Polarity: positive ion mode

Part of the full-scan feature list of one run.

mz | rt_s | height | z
158.962 | 330 | 1.1e2 | 1
744.152 | 331 | 1.0e2 | -
831.168 | 331 | 4.3e2 | 1
493.098 | 332 | 4.6e2 | 1
493.101 | 333 | 5.2e2 | 1
745.138 | 333 | 2.5e2 | -
689.152 | 333 | 6.3e2 | 1
801.153 | 335 | 8.4e1 | -
659.145 | 339 | 1.8e2 | -
719.165 | 339 | 8.6e1 | 1
771.179 | 341 | 1.2e2 | 1
801.157 | 341 | 5.0e2 | 1
567.133 | 343 | 9.9e1 | -
689.152 | 345 | 7.0e2 | 1
690.150 | 345 | 2.7e2 | -
771.147 | 346 | 1.4e2 | 1
1048.218 | 347 | 9.6e1 | -
411.012 | 349 | 2.5e2 | 1
1048.239 | 351 | 1.4e2 | -
579.098 | 351 | 1.2e2 | 1
699.134 | 365 | 9.5e1 | -
659.145 | 366 | 1.9e2 | 1
158.963 | 368 | 1.0e2 | -
689.154 | 369 | 2.7e2 | 1
690.153 | 369 | 9.3e1 | -
823.269 | 375 | 8.0e1 | -
689.160 | 378 | 8.3e1 | -
689.149 | 380 | 9.2e1 | -
729.146 | 390 | 8.0e1 | -
497.107 | 424 | 9.4e1 | -
331.063 | 427 | 6.3e2 | 1
527.116 | 429 | 3.0e2 | 1
383.133 | 431 | 1.2e2 | -
679.389 | 431 | 1.0e2 | -
351.193 | 432 | 7.6e2 | -
275.187 | 432 | 7.1e2 | -
710.310 | 432 | 4.8e2 | 1
293.197 | 432 | 4.6e2 | 1
352.201 | 432 | 2.0e2 | -
195.135 | 432 | 2.0e2 | -
713.319 | 432 | 1.8e2 | 1
364.115 | 432 | 1.8e2 | -
276.194 | 432 | 1.7e2 | -
266.051 | 432 | 8.3e1 | -
294.206 | 432 | 1.0e2 | -
149.134 | 432 | 8.8e1 | 1
527.114 | 441 | 2.0e2 | -
158.962 | 445 | 1.2e2 | -
612.251 | 454 | 9.1e1 | -
385.143 | 457 | 9.1e1 | -
266.053 | 457 | 1.1e2 | -
387.147 | 457 | 8.4e1 | -
195.134 | 458 | 2.8e2 | 1
683.416 | 458 | 1.1e2 | -
366.130 | 458 | 1.0e2 | -
353.209 | 458 | 7.8e2 | 1
714.340 | 458 | 5.1e2 | -
295.213 | 458 | 4.9e2 | 1
715.345 | 458 | 3.8e2 | 1
277.205 | 458 | 3.3e2 | 1
149.133 | 458 | 1.3e2 | 1
307.073 | 458 | 9.7e1 | -
385.147 | 459 | 1.1e2 | -
598.271 | 460 | 1.2e2 | -
197.152 | 462 | 1.1e2 | -
238.057 | 464 | 1.2e2 | -
279.082 | 464 | 1.0e2 | -
161.131 | 464 | 3.4e2 | 1
269.075 | 464 | 1.1e2 | 1
179.139 | 465 | 4.3e2 | -
482.199 | 465 | 3.4e2 | -
483.203 | 465 | 1.8e2 | -
197.150 | 465 | 1.4e2 | 1
238.061 | 465 | 1.3e2 | -
795.267 | 545 | 1.7e2 | -
790.314 | 545 | 8.3e1 | -
409.137 | 546 | 4.3e2 | 1
404.183 | 546 | 1.7e2 | -
418.198 | 546 | 1.7e2 | 1
466.192 | 546 | 9.5e1 | -
387.153 | 546 | 1.2e3 | -
267.116 | 546 | 1.0e2 | -
432.210 | 547 | 3.6e2 | 1
105.074 | 547 | 1.8e2 | 1
474.218 | 547 | 1.3e2 | 1
121.069 | 547 | 1.0e2 | 1
388.160 | 548 | 3.6e2 | -
121.067 | 548 | 1.1e2 | -
267.112 | 548 | 9.6e1 | -
796.261 | 549 | 8.2e1 | -
111.022 | 563 | 1.2e2 | -
415.185 | 604 | 8.3e1 | 1
318.285 | 606 | 1.3e2 | -
337.222 | 614 | 1.4e2 | -
337.219 | 615 | 1.5e2 | -
261.212 | 617 | 1.9e2 | -
705.270 | 617 | 1.9e2 | 2
699.298 | 617 | 1.1e3 | 1
353.247 | 617 | 8.8e2 | 1
694.344 | 617 | 4.1e2 | 1
497.276 | 617 | 4.0e2 | 1
659.309 | 617 | 4.0e2 | 1
730.224 | 617 | 2.6e2 | 1
367.126 | 617 | 1.7e2 | 2
335.243 | 617 | 1.6e2 | -
704.274 | 617 | 1.2e2 | 2
515.281 | 617 | 9.8e1 | 1
1375.590 | 617 | 9.7e1 | -
704.265 | 618 | 1.3e2 | 2
366.126 | 618 | 8.3e1 | 2
368.124 | 618 | 8.9e1 | 2
381.238 | 622 | 1.0e2 | -
404.318 | 622 | 1.1e2 | -
476.244 | 625 | 4.8e2 | 1
518.284 | 628 | 1.5e3 | 1
520.244 | 628 | 2.3e2 | 1
705.277 | 633 | 8.7e1 | 2
699.298 | 634 | 1.0e3 | 1
353.248 | 634 | 7.0e2 | 1
730.226 | 634 | 2.4e2 | -
261.213 | 634 | 1.4e2 | -
694.341 | 634 | 3.2e2 | 1
367.127 | 635 | 8.7e1 | 2
335.243 | 636 | 1.8e2 | 1
476.244 | 639 | 4.1e2 | 1
518.285 | 642 | 8.6e2 | 1
277.203 | 658 | 5.3e2 | 1
701.311 | 664 | 8.8e1 | -
333.225 | 668 | 6.3e2 | 1
527.202 | 668 | 2.0e2 | 1
505.220 | 669 | 1.7e2 | -
487.212 | 669 | 1.3e2 | 1
337.257 | 671 | 2.1e2 | 1
478.256 | 672 | 1.9e3 | 1
982.450 | 672 | 1.2e2 | -
520.295 | 675 | 3.7e3 | 1
542.284 | 675 | 2.4e2 | -
452.214 | 676 | 1.3e2 | -
633.155 | 677 | 9.0e1 | -
635.156 | 677 | 1.1e2 | -
561.232 | 677 | 8.1e1 | -
579.239 | 678 | 3.6e2 | 1
601.221 | 679 | 8.6e1 | -
546.319 | 680 | 1.1e2 | -
353.249 | 680 | 5.7e2 | 1
537.264 | 680 | 5.5e2 | 1
497.277 | 680 | 2.3e2 | 1
1051.519 | 680 | 1.7e2 | 1
532.310 | 680 | 1.2e2 | 1
560.333 | 680 | 1.0e2 | -
523.251 | 682 | 1.7e2 | 1
523.247 | 684 | 1.4e2 | -
538.265 | 685 | 1.1e2 | -
478.256 | 687 | 1.9e3 | 1
487.212 | 689 | 1.7e2 | -
333.228 | 689 | 1.1e2 | -
469.207 | 690 | 9.5e1 | -
527.203 | 690 | 8.2e1 | -
507.230 | 690 | 1.0e2 | -
520.296 | 691 | 3.1e3 | 1
542.282 | 691 | 2.0e2 | -
335.240 | 691 | 4.2e2 | 1
529.217 | 691 | 1.1e2 | -
452.211 | 691 | 8.1e1 | -
507.237 | 695 | 1.1e2 | -
537.262 | 695 | 8.4e2 | 1
1051.519 | 695 | 3.1e2 | 1
532.309 | 695 | 1.8e2 | 1
560.334 | 695 | 1.4e2 | 1
546.316 | 695 | 1.3e2 | 1
497.279 | 695 | 1.1e2 | -
353.247 | 696 | 7.6e2 | 1
261.212 | 696 | 2.0e2 | -
560.340 | 696 | 1.4e2 | 1
546.324 | 696 | 1.0e2 | -
542.267 | 696 | 9.8e1 | -
543.244 | 696 | 9.7e1 | 2
579.239 | 700 | 1.4e2 | 1
597.256 | 701 | 1.4e2 | -
337.257 | 701 | 2.4e2 | 1
619.235 | 702 | 8.7e1 | -
522.244 | 706 | 1.5e2 | 1
279.221 | 707 | 2.4e2 | 1
522.249 | 709 | 1.0e2 | -
496.304 | 711 | 1.7e2 | 1
496.308 | 712 | 1.9e2 | -
335.241 | 717 | 2.2e2 | -
433.212 | 719 | 1.2e2 | -
401.267 | 723 | 9.0e1 | -
357.250 | 724 | 9.8e1 | -
454.259 | 728 | 9.9e2 | 1
454.262 | 728 | 9.6e2 | 1
277.170 | 730 | 9.3e1 | -
496.299 | 731 | 2.5e3 | 1
518.282 | 731 | 1.2e2 | -
480.274 | 732 | 1.2e2 | -
522.314 | 735 | 1.3e3 | 1
480.276 | 749 | 1.6e2 | -
522.316 | 752 | 8.9e2 | 1
337.257 | 777 | 3.8e2 | 1
